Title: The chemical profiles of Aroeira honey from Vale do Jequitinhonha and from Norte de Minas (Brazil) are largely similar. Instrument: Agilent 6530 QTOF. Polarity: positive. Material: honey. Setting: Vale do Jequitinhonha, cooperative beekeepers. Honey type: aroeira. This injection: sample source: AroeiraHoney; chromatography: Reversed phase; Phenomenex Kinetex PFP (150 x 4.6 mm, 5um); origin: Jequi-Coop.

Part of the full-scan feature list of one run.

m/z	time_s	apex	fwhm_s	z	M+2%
649.126	161	1.5e3	5	-	-
306.154	161	1.5e3	6	-	-
241.027	161	1.4e3	5	-	-
231.020	161	1.4e3	6	-	-
127.073	161	1.3e3	21	-	-
513.119	161	1.3e3	3	-	-
273.106	161	1.3e3	4	-	-
170.081	161	1.2e3	3	-	-
522.211	161	1.1e3	5	-	-
367.031	161	1.1e3	8	-	-
540.230	161	1.1e3	5	-	-
364.159	161	1.0e3	2	-	-
378.176	161	4.7e3	10	-	-
234.134	161	3.2e3	4	-	-
318.155	161	3.0e3	6	-	-
174.113	161	2.8e3	3	-	-
379.174	161	2.7e3	11	-	-
112.993	161	2.5e3	4	-	-
183.049	161	2.5e3	3	-	-
425.108	161	2.5e3	3	-	-
435.634	161	2.4e3	5	2	-
289.052	161	2.3e3	10	-	-
394.171	161	1.9e3	6	-	-
246.135	161	1.8e3	4	-	-
354.610	161	1.8e3	6	-	-
257.058	161	1.7e3	7	-	-
172.096	161	1.6e3	6	-	-
445.121	161	1.5e3	4	-	-
399.114	161	1.5e3	4	-	-
217.124	161	1.3e3	12	-	-
130.050	161	1.3e3	3	-	-
336.168	161	1.2e3	7	-	-
307.011	162	3.9e3	13	-	-
326.134	162	3.7e3	3	-	-
114.092	162	3.6e3	3	-	-
397.043	162	3.6e3	7	1	-
273.073	162	3.6e3	7	-	-
261.030	162	3.0e3	9	-	-
337.022	162	2.7e3	14	-	-
175.108	162	1.9e3	3	-	-
